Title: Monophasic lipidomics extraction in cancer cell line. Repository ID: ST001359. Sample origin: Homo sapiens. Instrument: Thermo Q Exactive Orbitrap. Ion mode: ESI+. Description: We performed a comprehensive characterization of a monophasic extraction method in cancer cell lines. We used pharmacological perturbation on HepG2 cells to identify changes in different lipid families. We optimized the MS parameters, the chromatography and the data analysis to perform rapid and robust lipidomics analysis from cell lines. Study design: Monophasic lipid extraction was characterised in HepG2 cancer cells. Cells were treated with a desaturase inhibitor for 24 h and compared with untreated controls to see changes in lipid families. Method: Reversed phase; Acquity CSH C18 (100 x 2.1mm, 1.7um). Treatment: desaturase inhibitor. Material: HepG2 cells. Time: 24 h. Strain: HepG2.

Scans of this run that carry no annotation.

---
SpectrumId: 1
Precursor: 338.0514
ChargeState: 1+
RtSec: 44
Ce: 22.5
x: [96.922,104.107,134.019,164.029,164.931,180.904,207.016,221.019,280.058,280.092]
int: [33,140,228,27,39,32,27,175,84,1000]

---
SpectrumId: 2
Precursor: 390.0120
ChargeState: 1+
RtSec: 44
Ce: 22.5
x: [88.009,112.895,143.822,171.924,180.004,185.960,210.050,214.006,230.241,244.872,258.111,264.082,271.965,273.961,276.820,280.092,322.041,390.011]
int: [8,10,9,7,15,39,8,13,8,8,9,67,15,10,8,8,30,1000]

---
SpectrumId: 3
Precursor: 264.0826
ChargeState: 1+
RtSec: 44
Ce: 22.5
x: [80.948,96.922,112.896,134.019,146.982,162.014,164.930,168.964,188.068,190.009,196.878,206.055,216.061,220.999,222.889,228.038,246.071,264.082]
int: [10,30,109,130,9,9,258,19,6,8,53,72,34,25,33,19,135,1000]

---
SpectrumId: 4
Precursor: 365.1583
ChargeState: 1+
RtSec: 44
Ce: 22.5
x: [90.976,104.107,112.896,158.964,160.969,180.904,191.040,196.878,212.853,219.083,228.953,229.980,260.844,281.095,297.068,297.968,318.802,365.157]
int: [27,8,70,25,7,23,17,19,7,9,10,27,80,46,70,25,8,1000]

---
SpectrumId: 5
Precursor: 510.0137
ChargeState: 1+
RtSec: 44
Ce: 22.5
x: [112.896,374.036,390.012,396.018]
int: [40,1000,59,140]

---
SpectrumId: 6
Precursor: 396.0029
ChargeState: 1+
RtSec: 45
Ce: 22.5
x: [122.924,134.019,167.980,176.008,176.041,176.066,191.041,192.015,192.039,198.974,260.004,260.027,276.001,328.015]
int: [173,106,63,54,31,25,53,124,188,198,23,1000,81,20]

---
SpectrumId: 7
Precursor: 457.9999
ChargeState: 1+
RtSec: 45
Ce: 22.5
x: [185.960,276.817,374.037,374.084,390.011,411.993]
int: [26,20,567,27,1000,26]

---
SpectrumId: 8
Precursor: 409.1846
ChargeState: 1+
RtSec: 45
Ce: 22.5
x: [89.912,114.894,254.061,278.815,371.920,376.131,409.183]
int: [7,7,7,9,8,7,1000]

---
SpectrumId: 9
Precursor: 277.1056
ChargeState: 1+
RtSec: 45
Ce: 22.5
x: [80.948,82.945,90.977,96.922,122.924,124.922,150.977,164.930,180.903,202.886,205.986,209.013,218.859,219.083,231.071,277.105]
int: [21,23,5,8,85,119,51,10,16,5,37,9,8,6,6,1000]

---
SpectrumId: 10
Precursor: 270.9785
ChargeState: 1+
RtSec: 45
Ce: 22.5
x: [135.003,196.878,202.886,212.852,220.896,229.980]
int: [1000,30,119,26,41,23]

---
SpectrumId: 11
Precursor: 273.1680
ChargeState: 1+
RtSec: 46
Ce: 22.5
x: [91.232,273.167]
int: [11,1000]

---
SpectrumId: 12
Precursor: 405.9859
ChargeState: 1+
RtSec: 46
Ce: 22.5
x: [72.978,76.953,80.960,116.926,120.042,134.019,164.930,212.118,280.091,405.985]
int: [29,26,31,29,32,68,31,188,54,1000]

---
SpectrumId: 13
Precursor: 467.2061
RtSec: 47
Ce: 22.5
x: [51.912,206.253,467.204]
int: [44,8,1000]

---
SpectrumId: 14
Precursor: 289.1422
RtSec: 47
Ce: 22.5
x: [65.036,90.976,154.822,209.928,220.933,247.941,289.139]
int: [8,23,10,9,16,12,1000]

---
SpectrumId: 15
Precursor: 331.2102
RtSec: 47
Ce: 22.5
x: [76.020,98.984,101.061,174.992,176.989,201.031,202.034,314.053,331.209]
int: [9,91,8,10,22,11,14,11,1000]

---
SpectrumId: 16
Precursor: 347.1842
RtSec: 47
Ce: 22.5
x: [60.776,61.535,80.700,91.232,91.237,121.770,279.322,347.183]
int: [11,14,13,18,27,14,15,1000]

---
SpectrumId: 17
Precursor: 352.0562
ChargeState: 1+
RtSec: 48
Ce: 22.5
x: [156.043,174.013,196.878,216.015,223.012,243.034,268.162,284.138,303.189,334.044,335.028,352.054]
int: [133,27,60,130,349,26,43,129,25,55,183,1000]

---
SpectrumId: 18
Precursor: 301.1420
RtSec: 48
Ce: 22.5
x: [81.997,96.922,164.930,180.904,186.912,204.922,222.230,232.921,254.899,282.851,301.139]
int: [29,75,141,728,173,39,38,44,137,119,1000]

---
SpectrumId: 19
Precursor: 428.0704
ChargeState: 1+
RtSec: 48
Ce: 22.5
x: [51.015,83.939,87.028,87.879,88.042,169.975,314.030,428.068]
int: [7,7,8,7,9,7,9,1000]

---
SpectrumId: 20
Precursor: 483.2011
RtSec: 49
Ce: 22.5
x: [93.077,133.086,283.172,287.052,355.737,357.130,427.135,451.018,483.198]
int: [29,36,41,335,37,334,73,31,1000]

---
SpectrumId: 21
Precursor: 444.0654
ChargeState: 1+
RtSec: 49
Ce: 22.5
x: [148.893,425.377,444.060]
int: [848,980,1000]

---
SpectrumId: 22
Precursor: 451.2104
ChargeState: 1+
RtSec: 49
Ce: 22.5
x: [183.062,225.850,227.801,303.046,305.154,370.849,408.065,409.335,451.209]
int: [19,14,14,16,17,16,15,14,1000]

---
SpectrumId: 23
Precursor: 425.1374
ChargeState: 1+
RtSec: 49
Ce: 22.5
x: [57.945,151.826,160.172,182.175,188.970,279.283,281.813,392.005,425.135]
int: [24,34,29,31,33,32,33,37,1000]

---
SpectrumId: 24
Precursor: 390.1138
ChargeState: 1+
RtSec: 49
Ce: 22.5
x: [190.072,244.119,245.126,390.112]
int: [25,79,6,1000]

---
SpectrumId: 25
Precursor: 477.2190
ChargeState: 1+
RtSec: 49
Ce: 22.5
x: [88.112,390.112]
int: [1000,527]

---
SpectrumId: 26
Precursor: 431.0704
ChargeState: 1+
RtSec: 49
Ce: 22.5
x: [174.896,196.878,221.117,311.294,395.240,396.246,431.068]
int: [54,55,53,45,67,64,1000]

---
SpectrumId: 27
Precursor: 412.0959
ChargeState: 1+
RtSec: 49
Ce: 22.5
x: [53.055,182.905,195.945,211.259,229.244,323.983,407.462,412.094]
int: [5,6,6,6,8,7,6,1000]

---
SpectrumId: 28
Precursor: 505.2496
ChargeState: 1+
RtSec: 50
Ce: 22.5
x: [116.143]
int: [1000]

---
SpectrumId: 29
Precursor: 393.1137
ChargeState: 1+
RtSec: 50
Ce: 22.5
x: [57.070,63.000,149.023,181.794,190.072,196.877,244.119,245.123,310.368,393.112]
int: [6,5,24,6,9,11,34,55,6,1000]

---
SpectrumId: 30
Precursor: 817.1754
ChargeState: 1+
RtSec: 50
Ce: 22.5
x: [428.068]
int: [1000]

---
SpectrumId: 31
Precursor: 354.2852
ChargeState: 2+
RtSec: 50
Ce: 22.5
x: [59.049,91.234,103.075,175.133]
int: [47,44,1000,145]

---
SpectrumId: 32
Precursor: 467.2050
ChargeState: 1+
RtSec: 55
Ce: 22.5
x: [51.912,115.157,170.098,457.138,467.206]
int: [31,34,33,37,1000]

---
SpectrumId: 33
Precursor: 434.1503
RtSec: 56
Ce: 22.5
x: [390.112]
int: [1000]

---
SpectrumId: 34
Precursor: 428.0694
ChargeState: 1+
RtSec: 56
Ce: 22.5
x: [74.081,86.946,102.128,111.991,204.828,208.137,379.207,428.068]
int: [12,13,13,12,12,13,13,1000]

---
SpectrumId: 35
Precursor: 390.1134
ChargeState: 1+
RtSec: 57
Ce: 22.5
x: [190.072,244.119,390.113]
int: [22,91,1000]

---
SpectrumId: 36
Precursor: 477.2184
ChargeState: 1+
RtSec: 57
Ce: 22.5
x: [88.112,390.112]
int: [1000,485]

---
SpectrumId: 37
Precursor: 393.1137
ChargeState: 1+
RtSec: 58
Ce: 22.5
x: [83.001,121.976,149.023,150.026,167.034,196.879,244.118,245.122,393.113]
int: [15,19,37,26,20,21,25,37,1000]

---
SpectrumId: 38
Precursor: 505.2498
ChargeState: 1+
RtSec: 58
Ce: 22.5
x: [114.066,116.143,392.109]
int: [64,1000,202]

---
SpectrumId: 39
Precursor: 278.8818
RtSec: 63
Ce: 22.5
x: [57.070,149.023,158.922,180.904,205.086]
int: [49,1000,25,83,34]

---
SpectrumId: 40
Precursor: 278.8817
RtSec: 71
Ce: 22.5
x: [57.070,149.023,158.922,180.904,205.086]
int: [50,1000,24,85,31]

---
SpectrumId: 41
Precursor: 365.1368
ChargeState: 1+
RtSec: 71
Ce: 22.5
x: [176.178,267.038,363.102,365.135]
int: [23,34,28,1000]

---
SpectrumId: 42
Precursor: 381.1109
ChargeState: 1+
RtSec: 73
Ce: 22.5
x: [102.128,122.019,197.774,200.850,283.012,319.204]
int: [1000,91,121,111,111,97]

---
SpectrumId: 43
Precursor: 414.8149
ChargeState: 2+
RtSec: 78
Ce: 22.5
x: [69.049,75.512,77.416,79.745,88.112,91.237,91.440,120.662,174.896,180.905,196.878,256.891,288.258,294.854,298.827,316.837,396.795,407.760]
int: [34,40,41,37,231,191,34,39,1000,66,438,43,46,50,276,340,53,46]

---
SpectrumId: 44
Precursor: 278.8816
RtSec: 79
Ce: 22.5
x: [57.070,149.023,180.904,205.086]
int: [58,1000,74,32]

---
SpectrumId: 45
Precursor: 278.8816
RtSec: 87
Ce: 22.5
x: [57.070,149.023,158.922,180.904,205.086]
int: [83,1000,20,99,34]

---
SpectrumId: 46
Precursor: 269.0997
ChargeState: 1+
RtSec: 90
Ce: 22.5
x: [67.041,108.847,116.143,122.838,179.940,241.068,269.099]
int: [12,12,212,12,15,20,1000]

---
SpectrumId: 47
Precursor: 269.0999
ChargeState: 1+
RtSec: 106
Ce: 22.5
x: [116.143,122.886,220.830,228.233,269.099]
int: [161,9,9,17,1000]

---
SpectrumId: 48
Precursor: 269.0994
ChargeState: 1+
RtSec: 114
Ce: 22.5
x: [116.144,130.160,251.200,269.099]
int: [143,11,11,1000]

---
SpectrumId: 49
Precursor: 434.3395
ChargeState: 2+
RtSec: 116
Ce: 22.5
x: [86.096,88.112,91.235,125.000,142.565,170.107,181.072,207.383,243.137,272.208,273.072,289.216,290.219,294.844,392.820,434.339,455.007,554.152]
int: [23,29,50,40,17,17,18,19,18,19,20,19,72,37,21,1000,21,18]

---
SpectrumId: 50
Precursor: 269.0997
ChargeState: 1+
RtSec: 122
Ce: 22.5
x: [55.049,88.997,116.143,117.146,269.099]
int: [7,9,146,10,1000]

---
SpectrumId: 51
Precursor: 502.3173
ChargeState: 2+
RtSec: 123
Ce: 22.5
x: [85.065,111.080,133.101,147.081,149.096,153.091,171.101,189.112,337.201,386.835,459.249,485.289]
int: [21,29,1000,49,201,92,225,242,57,22,138,78]

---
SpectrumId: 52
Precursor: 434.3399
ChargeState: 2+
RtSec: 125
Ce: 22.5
x: [68.731,76.491,85.046,86.096,88.112,91.235,133.862,181.069,184.073,266.226,294.845,298.063,312.855,374.810,376.415,392.820,434.339,640.752]
int: [24,22,21,32,27,46,22,25,38,25,28,20,31,79,24,40,1000,27]

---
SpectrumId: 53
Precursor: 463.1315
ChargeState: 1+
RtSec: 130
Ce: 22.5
x: [73.047,88.112,91.057,149.045,167.055,223.064,225.044,281.050,285.009,297.083,299.061,355.070,359.030,371.101]
int: [62,25,22,94,140,1000,121,172,90,167,798,417,30,56]

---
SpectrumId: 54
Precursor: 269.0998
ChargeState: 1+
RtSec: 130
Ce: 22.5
x: [116.143,241.069,269.099]
int: [14,13,1000]

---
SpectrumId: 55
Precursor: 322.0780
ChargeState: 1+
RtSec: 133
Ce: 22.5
x: [72.886,176.118,299.062]
int: [152,163,1000]

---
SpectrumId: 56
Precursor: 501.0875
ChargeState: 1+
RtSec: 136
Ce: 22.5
x: [63.902,88.112,102.128,122.147,326.245,410.941,422.493,492.234]
int: [430,988,1000,505,516,484,548,500]

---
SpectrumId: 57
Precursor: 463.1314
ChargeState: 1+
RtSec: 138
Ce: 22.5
x: [73.047,74.936,149.045,167.056,223.064,225.043,281.049,285.010,297.081,299.062,355.069,359.028,371.098]
int: [86,20,79,115,1000,107,182,103,158,741,363,78,63]

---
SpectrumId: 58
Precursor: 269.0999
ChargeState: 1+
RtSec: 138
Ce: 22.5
x: [116.143,241.068,269.099]
int: [38,13,1000]

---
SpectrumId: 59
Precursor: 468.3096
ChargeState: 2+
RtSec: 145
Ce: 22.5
x: [88.113,89.060,91.232,91.237,133.086,186.775,232.521,234.656,253.703,272.864,283.176,290.876,298.448,327.290,404.817,407.257,446.807,711.351]
int: [68,222,116,63,117,63,61,62,63,114,328,106,60,1000,76,78,65,72]

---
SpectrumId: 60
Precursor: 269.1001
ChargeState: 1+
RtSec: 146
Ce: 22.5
x: [116.143,162.883,167.204,191.056,251.200,269.099]
int: [105,8,8,7,9,1000]

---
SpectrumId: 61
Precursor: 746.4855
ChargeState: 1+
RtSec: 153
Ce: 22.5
x: [89.060,259.170,321.135,323.187,339.143,377.197,395.206,406.499,452.763,471.233,487.194,505.205,527.298,543.259,550.722,561.267,599.321,624.663]
int: [192,156,180,233,251,608,680,157,191,178,806,228,304,1000,171,238,834,159]

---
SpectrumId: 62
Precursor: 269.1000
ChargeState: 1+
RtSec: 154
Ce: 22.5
x: [77.000,116.143,144.826,193.050,251.201,256.088,269.099]
int: [7,96,8,9,11,8,1000]

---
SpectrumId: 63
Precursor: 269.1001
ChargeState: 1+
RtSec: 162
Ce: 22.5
x: [62.949,89.026,116.143,160.855,182.826,241.070,245.220,269.099]
int: [6,8,104,8,8,9,8,1000]

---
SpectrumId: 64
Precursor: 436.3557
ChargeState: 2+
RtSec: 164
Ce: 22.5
x: [62.268,62.554,86.096,86.840,88.057,91.235,97.402,125.001,149.023,184.074,436.355]
int: [15,14,24,18,19,78,17,19,17,26,1000]

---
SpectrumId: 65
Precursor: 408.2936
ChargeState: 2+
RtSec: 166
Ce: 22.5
x: [69.070,81.070,88.112,91.232,91.237,95.086,109.101,121.101,123.117,135.117,136.043,137.132,149.133,163.148,191.181,195.123,233.620,633.221]
int: [77,374,70,92,76,221,253,280,91,97,1000,195,218,63,57,451,57,58]

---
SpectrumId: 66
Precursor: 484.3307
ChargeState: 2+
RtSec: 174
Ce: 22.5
x: [88.112,91.236,102.128,118.611,121.601,299.816,341.305,342.310,343.311,395.205,466.319,484.329,513.029,533.349,641.849,647.121,710.904,929.252]
int: [225,100,119,67,73,74,257,203,1000,66,78,92,74,63,68,66,67,62]

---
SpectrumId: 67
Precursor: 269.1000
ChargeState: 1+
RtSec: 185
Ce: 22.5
x: [53.910,107.990,116.143,119.101,136.161,176.973,241.067,244.285,251.203,269.099]
int: [6,7,111,7,8,7,12,7,9,1000]

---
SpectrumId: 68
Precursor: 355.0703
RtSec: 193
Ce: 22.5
x: [59.049,88.112,101.096,103.075,104.079,163.133,175.132,176.137,252.919,256.890,272.862,274.901,285.009,355.071]
int: [104,30,25,1000,143,31,80,24,34,118,87,110,38,126]

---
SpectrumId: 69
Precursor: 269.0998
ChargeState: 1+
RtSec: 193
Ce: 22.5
x: [69.910,75.018,85.065,116.144,167.935,224.039,241.068,251.201,269.099]
int: [8,7,7,119,9,9,12,11,1000]

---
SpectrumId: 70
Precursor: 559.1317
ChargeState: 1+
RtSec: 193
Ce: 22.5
x: [88.011,155.161,225.061,301.986,357.067,358.071,359.071,360.065,375.098,559.131]
int: [25,23,24,30,40,58,30,32,38,1000]

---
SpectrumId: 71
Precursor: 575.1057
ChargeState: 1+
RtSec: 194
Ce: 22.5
x: [102.128,127.894,147.033,470.282,575.107]
int: [314,292,249,316,1000]

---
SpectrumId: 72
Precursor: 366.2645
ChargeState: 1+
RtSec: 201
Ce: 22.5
x: [88.112]
int: [1000]

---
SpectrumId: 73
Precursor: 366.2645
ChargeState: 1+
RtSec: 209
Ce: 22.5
x: [88.112,91.234]
int: [1000,41]

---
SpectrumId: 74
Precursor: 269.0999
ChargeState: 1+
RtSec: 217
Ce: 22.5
x: [116.143,118.149,149.025,269.099]
int: [112,7,8,1000]
